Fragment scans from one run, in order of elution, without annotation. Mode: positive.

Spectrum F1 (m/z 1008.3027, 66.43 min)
-----
- 991.0350  58.4
- 989.9897  100.0
- 972.0135  27.5
- 951.0669  18.1
- 949.9401  24.1
- 948.2502  23.6
- 923.3639  22.0
- 838.6895  16.8
- 825.4532  25.1
- 503.2010  28.3
-----

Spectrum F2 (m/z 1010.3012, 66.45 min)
-----
- 993.1824  23.2
- 992.0052  100.0
- 974.6348  24.3
- 950.4813  36.5
- 947.9281  16.2
- 937.4155  32.1
- 909.8241  16.6
- 864.8994  21.1
- 851.6245  20.2
- 794.9147  18.7
-----

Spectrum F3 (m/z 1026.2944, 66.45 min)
-----
- 1008.9961  65.1
- 1008.0883  100.0
- 966.1786  36.6
- 923.1772  18.7
- 914.8226  19.9
- 890.9708  22.2
- 837.9698  25.2
- 821.6958  18.3
- 790.9708  18.1
- 772.1985  20.9
-----

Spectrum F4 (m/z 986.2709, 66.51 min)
-----
- 361.0231  42.9
- 343.0127  33.6
- 301.0565  52.0
- 299.0594  42.2
- 283.0461  46.3
- 225.0415  45.2
- 223.0791  41.3
- 221.0829  39.6
- 151.0406  51.9
- 149.0441  100.0
-----

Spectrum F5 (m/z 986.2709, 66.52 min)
-----
- 507.1268  80.2
- 506.1580  67.8
- 505.1328  66.3
- 433.1204  81.9
- 432.1136  78.2
- 431.1029  100.0
- 357.0792  48.0
- 283.0100  77.1
- 281.9997  45.0
- 281.0050  51.3
-----

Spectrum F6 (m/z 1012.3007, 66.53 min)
-----
- 995.0197  31.9
- 994.1454  100.0
- 953.2131  15.4
- 952.0957  24.6
- 949.1958  12.6
- 937.9711  10.7
- 925.2235  15.6
- 924.1632  11.8
- 812.6577  11.0
- 756.9265  10.7
-----

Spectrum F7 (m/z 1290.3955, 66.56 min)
-----
- 1274.3528  74.8
- 1273.1495  99.7
- 1256.0070  66.6
- 1233.0983  54.8
- 1231.3322  100.0
- 1202.0403  40.7
- 1179.2885  71.4
- 891.1127  41.2
- 675.6825  53.6
- 648.6079  38.1
-----

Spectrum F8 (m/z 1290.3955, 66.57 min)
-----
- 1273.2374  47.8
- 1272.2035  80.1
- 1258.9772  31.4
- 1232.4078  32.8
- 1230.2777  100.0
- 1161.4919  33.2
- 1033.4862  41.7
- 987.3846  31.2
- 837.8334  49.5
- 403.2653  36.0
-----

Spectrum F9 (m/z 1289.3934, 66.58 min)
-----
- 1272.3262  68.9
- 1271.3148  84.9
- 1270.6118  78.5
- 1233.1410  45.2
- 1230.0482  100.0
- 1229.2563  83.5
- 1200.1356  49.4
- 1038.1454  69.0
- 656.7926  73.2
- 407.0807  46.6
-----

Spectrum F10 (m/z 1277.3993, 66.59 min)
-----
- 1220.0237  46.1
- 1219.2433  51.2
- 1201.3497  100.0
- 1189.2084  34.4
- 1164.2803  33.6
- 1156.4745  50.2
- 1029.8909  37.8
- 962.9432  40.2
- 913.8154  34.3
- 853.9257  38.3
-----

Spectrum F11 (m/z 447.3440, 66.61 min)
-----
- 431.1295  5.1
- 307.1651  27.9
- 289.0704  100.0
- 148.9557  6.3
- 141.0711  69.4
- 99.0650  15.1
- 85.1011  18.2
-----

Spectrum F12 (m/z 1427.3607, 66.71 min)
-----
- 1393.0077  8.2
- 1368.2509  3.1
- 1310.4746  3.4
- 1285.3715  7.7
- 878.6506  7.6
- 851.6479  100.0
- 849.8608  4.5
- 577.6747  26.7
-----

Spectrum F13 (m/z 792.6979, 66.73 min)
-----
- 775.7183  100.0
- 603.5569  64.0
- 602.5844  38.7
- 575.5535  27.0
- 521.4947  23.3
- 520.4800  25.2
- 495.4304  38.6
- 494.4487  49.0
- 493.4366  55.1
- 492.4562  43.1
-----

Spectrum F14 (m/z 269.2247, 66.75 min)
-----
- 227.1446  28.4
- 213.1064  100.0
- 199.0912  39.1
- 189.1108  33.9
- 187.1785  23.4
- 177.1210  29.3
- 175.1112  41.3
- 173.0896  34.8
- 159.0603  24.6
- 93.0914  29.5
-----

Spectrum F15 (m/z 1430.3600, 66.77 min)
-----
- 1413.4694  28.5
- 1412.3011  34.0
- 1282.1609  6.3
- 1197.2404  7.4
- 892.8224  25.9
- 853.6938  100.0
- 852.5580  66.8
- 851.7059  24.6
- 835.7661  26.5
- 578.5795  34.1
-----

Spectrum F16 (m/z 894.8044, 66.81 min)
-----
- 184.0721  100.0
- 124.9989  3.7
-----

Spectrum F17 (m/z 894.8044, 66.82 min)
-----
- 877.8107  100.0
- 639.5316  31.0
- 621.5771  89.5
- 620.5919  65.3
- 597.5229  31.9
- 595.5813  42.9
- 594.5870  31.7
- 579.5616  56.3
- 578.5739  44.8
- 577.5359  81.1
-----

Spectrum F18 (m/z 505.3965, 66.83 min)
-----
- 497.1134  18.8
- 488.3730  33.9
- 487.5021  100.0
- 469.4561  15.2
- 460.4161  27.2
- 447.3229  18.7
- 416.9994  51.3
- 283.0266  66.5
- 282.0134  20.5
- 281.0397  57.4
-----

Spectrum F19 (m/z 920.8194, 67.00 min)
-----
- 902.8955  13.4
- 875.7665  9.9
- 838.7748  17.4
- 835.8687  26.0
- 621.5881  13.2
- 619.6038  100.0
- 605.6118  10.5
- 603.6077  15.1
- 593.5862  30.7
- 577.6141  58.1
-----

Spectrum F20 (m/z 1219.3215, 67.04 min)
-----
- 1202.2815  59.9
- 1188.5333  72.8
- 905.4170  100.0
- 756.9363  58.9
- 609.3467  56.6
- 459.2584  66.8
- 445.1873  88.8
- 373.2144  49.8
- 355.1286  96.9
- 281.8204  54.6
-----

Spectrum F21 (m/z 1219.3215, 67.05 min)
-----
- 1201.4183  85.9
- 1161.4324  43.0
- 904.3236  58.5
- 756.3568  47.9
- 607.3259  68.9
- 430.1487  58.5
- 371.1444  60.0
- 356.0684  63.9
- 355.0731  100.0
- 311.1184  47.8
-----

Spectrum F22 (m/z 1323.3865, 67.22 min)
-----
- 1298.6641  12.7
- 1290.9197  5.6
- 1177.6414  6.4
- 1155.2803  5.1
- 981.7464  5.7
- 769.1999  5.4
- 696.2142  6.0
- 238.0782  15.1
- 237.0777  100.0
- 163.0619  6.2
-----

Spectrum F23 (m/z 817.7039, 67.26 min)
-----
- 800.7699  23.2
- 799.8157  22.6
- 798.7563  10.4
- 602.6021  3.9
- 576.5896  7.4
- 546.5331  3.9
- 522.4658  7.9
- 521.5084  5.2
- 185.0086  16.0
- 184.0057  100.0
-----

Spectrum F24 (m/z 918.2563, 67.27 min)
-----
- 901.8334  100.0
- 900.8591  20.7
- 899.5563  19.0
- 858.8330  26.1
- 831.7335  13.8
- 733.8613  15.4
- 621.5707  20.2
- 599.6958  20.4
- 597.4822  13.0
- 591.6188  15.2
-----

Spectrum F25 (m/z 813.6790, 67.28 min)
-----
- 795.7568  26.9
- 754.6736  3.7
- 753.5955  8.2
- 628.5746  21.0
- 183.9703  100.0
-----

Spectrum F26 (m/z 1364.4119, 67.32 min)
-----
- 1346.4614  50.4
- 1332.2799  9.5
- 1302.5391  100.0
- 1118.2556  32.9
- 947.8033  32.8
- 936.8231  13.4
- 887.5634  32.1
- 753.5168  10.6
-----

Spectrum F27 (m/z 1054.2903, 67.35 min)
-----
- 359.0265  54.7
- 355.0678  100.0
- 341.0159  36.8
- 299.0602  68.8
- 285.0081  38.5
- 281.0496  55.7
- 239.0934  34.5
- 225.0415  46.1
- 221.0830  73.1
- 149.0440  59.2
-----

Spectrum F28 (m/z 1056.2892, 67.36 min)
-----
- 359.0268  70.0
- 356.0685  37.8
- 355.0677  99.7
- 299.0601  86.7
- 285.0083  42.4
- 281.0498  69.5
- 239.0939  49.0
- 225.0416  61.3
- 221.0830  100.0
- 149.0441  92.5
-----

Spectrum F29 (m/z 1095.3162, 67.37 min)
-----
- 1078.1113  100.0
- 1077.1646  73.3
- 1058.8921  39.8
- 1037.1339  49.2
- 1036.0178  39.6
- 1035.1234  57.2
- 1008.2515  34.4
- 880.9274  35.1
- 811.4342  31.3
- 795.2141  52.8
-----

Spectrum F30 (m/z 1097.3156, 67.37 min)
-----
- 1080.1427  82.3
- 1079.2823  100.0
- 1061.9646  12.5
- 1060.5533  14.3
- 1039.1278  36.2
- 1038.0845  35.7
- 1015.9675  19.3
- 953.1979  13.7
- 600.1047  11.2
- 519.4387  17.6
-----

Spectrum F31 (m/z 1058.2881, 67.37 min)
-----
- 301.0571  36.5
- 299.0602  56.7
- 287.0053  28.4
- 285.0081  50.1
- 283.0468  29.1
- 281.0493  34.2
- 239.0936  27.1
- 225.0416  52.5
- 221.0831  56.0
- 149.0440  100.0
-----

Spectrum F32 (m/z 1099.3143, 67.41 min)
-----
- 1082.1959  83.0
- 1081.2335  100.0
- 1070.4078  31.6
- 1067.2766  45.6
- 1064.3698  42.1
- 1040.1467  38.0
- 1039.1865  50.0
- 1036.0881  50.9
- 912.7156  41.0
- 813.7446  31.9
-----

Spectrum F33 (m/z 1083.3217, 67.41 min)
-----
- 1066.8486  100.0
- 1025.9625  77.6
- 969.9247  63.9
- 919.3250  50.7
- 874.7869  47.8
- 838.0399  72.4
- 836.8019  50.1
- 831.2887  55.3
- 592.2338  50.7
- 579.2186  61.1
-----

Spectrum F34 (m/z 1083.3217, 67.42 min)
-----
- 1066.1099  67.2
- 1065.0745  100.0
- 1039.1047  26.9
- 1038.1910  21.1
- 1022.0741  27.9
- 1007.8778  20.0
- 1005.0522  32.7
- 979.9379  19.5
- 835.9843  24.0
- 504.2766  23.0
-----

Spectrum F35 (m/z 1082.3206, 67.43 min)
-----
- 1065.1221  80.0
- 1064.0825  100.0
- 1047.0343  25.6
- 1046.2241  28.6
- 1024.1396  21.9
- 1022.0764  24.8
- 1020.2214  20.6
- 1018.2943  20.8
- 355.1305  58.2
- 281.1077  21.8
-----

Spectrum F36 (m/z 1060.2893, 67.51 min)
-----
- 361.0245  58.3
- 357.0667  81.8
- 356.0682  57.4
- 301.0577  62.5
- 299.0584  64.2
- 225.0411  65.9
- 223.0787  51.4
- 221.0830  92.5
- 151.0404  49.3
- 149.0442  100.0
-----

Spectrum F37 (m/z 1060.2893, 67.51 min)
-----
- 506.1090  29.3
- 505.2128  32.0
- 432.0767  42.2
- 431.0911  35.9
- 359.0155  40.5
- 358.0389  51.7
- 357.0601  100.0
- 356.0446  43.0
- 355.0259  44.6
- 283.0032  37.7
-----

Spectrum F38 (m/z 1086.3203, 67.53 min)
-----
- 1068.9412  88.6
- 1068.0975  48.3
- 1025.8408  100.0
- 941.7772  46.3
- 928.0897  41.1
- 475.3962  44.4
- 405.1855  42.1
- 356.2698  74.1
- 355.1583  43.2
- 341.0541  55.1
-----

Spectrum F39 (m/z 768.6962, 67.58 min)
-----
- 579.5939  58.3
- 551.5673  63.9
- 550.5868  41.6
- 523.5179  100.0
- 522.5404  83.9
- 497.5051  46.5
- 496.5136  50.2
- 495.4886  90.8
- 494.4905  73.5
- 468.4924  35.4
-----

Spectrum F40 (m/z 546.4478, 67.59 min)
-----
- 537.8591  3.5
- 529.4453  43.2
- 528.5895  26.2
- 527.9650  9.2
- 511.4933  4.0
- 510.5148  3.0
- 483.3367  5.3
- 447.3737  100.0
-----

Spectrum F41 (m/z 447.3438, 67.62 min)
-----
- 431.2189  7.0
- 307.1483  29.7
- 289.0683  100.0
- 148.9597  4.5
- 141.0927  68.5
- 99.0904  14.3
-----

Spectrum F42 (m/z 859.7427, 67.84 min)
-----
- 842.7844  100.0
- 841.8228  40.6
- 840.9510  14.1
- 799.7834  21.7
- 718.8046  22.5
- 674.6517  26.9
- 603.5374  21.6
- 602.6349  16.1
- 577.6199  14.0
- 523.4839  13.2
-----

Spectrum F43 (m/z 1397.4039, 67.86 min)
-----
- 1350.1685  14.2
- 1349.4288  100.0
- 1263.2267  8.9
- 1251.0544  8.6
- 1186.2596  8.7
- 1145.9688  8.7
- 1127.7438  12.2
- 1126.1693  11.5
- 942.5057  6.4
- 613.7350  6.4
-----

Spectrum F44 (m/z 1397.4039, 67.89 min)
-----
- 1348.4946  100.0
- 1347.8560  46.7
- 1337.4570  10.0
- 1265.6493  21.9
- 1200.5933  12.5
- 978.4082  12.9
- 859.4487  8.1
- 355.1393  5.0
-----

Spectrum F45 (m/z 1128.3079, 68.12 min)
-----
- 359.0263  89.1
- 356.0682  52.4
- 355.0674  99.5
- 341.0157  50.4
- 299.0600  76.1
- 281.0492  68.7
- 239.0931  54.2
- 225.0415  73.7
- 221.0829  100.0
- 149.0440  86.7
-----

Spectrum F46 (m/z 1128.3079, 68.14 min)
-----
- 359.0266  80.8
- 355.0680  100.0
- 341.0162  53.4
- 299.0602  72.3
- 285.0081  42.3
- 281.0497  57.1
- 239.0936  44.6
- 225.0416  69.6
- 221.0831  83.4
- 149.0441  71.9
-----

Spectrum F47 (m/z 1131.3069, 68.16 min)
-----
- 359.0261  54.8
- 356.0681  52.5
- 355.0674  78.1
- 299.0600  68.0
- 285.0078  41.5
- 281.0491  60.5
- 239.0931  46.7
- 225.0413  73.0
- 221.0828  100.0
- 149.0439  93.5
-----

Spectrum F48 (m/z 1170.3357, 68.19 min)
-----
- 1154.2166  63.8
- 1125.2253  42.5
- 1110.9714  94.9
- 1086.5259  100.0
- 1052.5674  51.1
- 985.4565  66.5
- 979.9590  50.9
- 919.8899  84.4
- 896.9739  65.4
- 805.6840  85.9
-----

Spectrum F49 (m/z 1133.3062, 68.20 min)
-----
- 361.0246  46.5
- 359.0278  46.1
- 357.0657  65.3
- 356.0681  48.7
- 355.0683  53.7
- 299.0600  59.1
- 281.0494  48.2
- 225.0414  64.1
- 221.0829  95.2
- 149.0440  100.0
-----

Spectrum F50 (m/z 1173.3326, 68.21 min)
-----
- 1155.2815  100.0
- 1113.3195  46.4
- 1091.6703  39.6
- 1076.3531  40.8
- 1065.9803  45.9
- 1019.2095  42.4
- 917.8586  38.6
- 870.9255  77.9
- 820.6215  35.6
- 586.6684  44.6
-----

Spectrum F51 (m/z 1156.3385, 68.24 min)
-----
- 1140.1106  59.5
- 1139.2312  100.0
- 1121.9452  58.6
- 1112.2640  41.9
- 1093.9601  45.2
- 1080.2194  26.9
- 942.0662  24.7
- 923.9535  29.5
- 429.3224  48.1
- 355.1201  68.4
-----

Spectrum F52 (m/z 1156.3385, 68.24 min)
-----
- 1139.0220  97.1
- 1137.8912  100.0
- 1121.0894  47.2
- 1120.1587  60.0
- 1098.1592  20.9
- 1091.0153  46.9
- 430.7265  23.5
- 429.2687  46.7
- 355.1105  41.1
- 325.1823  20.8
-----

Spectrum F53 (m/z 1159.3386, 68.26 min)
-----
- 1141.4348  100.0
- 1124.2787  33.8
- 1114.2130  48.9
- 1099.0586  40.7
- 1098.2893  30.8
- 1050.2955  43.5
- 978.3436  27.1
- 907.6906  40.4
- 839.1935  51.2
- 358.1492  27.1
-----

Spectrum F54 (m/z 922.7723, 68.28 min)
-----
- 905.8646  100.0
- 625.6049  10.9
- 624.5679  10.3
- 623.6069  9.8
- 603.6342  20.1
- 602.6312  19.2
- 601.6049  29.7
- 600.5849  21.7
- 599.5918  9.8
- 576.5775  9.4
-----

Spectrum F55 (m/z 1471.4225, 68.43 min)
-----
- 1454.3291  4.2
- 1423.4459  100.0
- 1412.4176  11.8
- 1226.1460  10.4
- 1201.3951  9.7
- 1112.6614  7.7
- 1053.2487  21.1
- 897.5084  3.7
- 873.5497  20.7
- 683.2657  11.1
-----

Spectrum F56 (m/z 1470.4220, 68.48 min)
-----
- 1452.3347  11.0
- 1422.2980  7.5
- 1421.4471  100.0
- 1199.3138  14.1
- 1198.3301  10.2
- 1125.3912  7.3
- 871.6090  16.3
- 866.8118  9.2
- 778.7911  6.8
- 646.3844  6.5
-----

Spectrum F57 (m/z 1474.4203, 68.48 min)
-----
- 1425.5361  100.0
- 899.8152  5.4
- 878.6042  10.2
- 875.5632  26.1
- 874.5493  12.6
- 873.6052  50.6
- 601.6863  5.3
- 599.7661  9.0
-----

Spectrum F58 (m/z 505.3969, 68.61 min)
-----
- 488.4676  24.9
- 487.5418  100.0
- 486.5175  12.1
- 460.4529  13.9
- 447.3247  14.7
- 435.4710  12.3
- 417.0790  27.4
- 283.1457  43.7
- 282.0829  12.0
- 281.0890  26.4
-----

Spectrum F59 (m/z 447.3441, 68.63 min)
-----
- 431.1084  5.5
- 307.1627  31.6
- 289.1074  100.0
- 148.9838  6.6
- 141.0927  74.1
- 99.0986  14.5
- 85.1193  17.0
-----

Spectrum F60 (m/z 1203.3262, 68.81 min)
-----
- 359.0264  60.7
- 355.0679  29.9
- 341.0157  40.7
- 299.0600  77.7
- 285.0081  61.8
- 281.0496  59.2
- 239.0932  42.1
- 225.0415  81.0
- 221.0829  81.5
- 149.0440  100.0
-----

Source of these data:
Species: Mus musculus
Mass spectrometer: LTQ Orbitrap Velos Pro
Material: lung
Time: 1 days
Method: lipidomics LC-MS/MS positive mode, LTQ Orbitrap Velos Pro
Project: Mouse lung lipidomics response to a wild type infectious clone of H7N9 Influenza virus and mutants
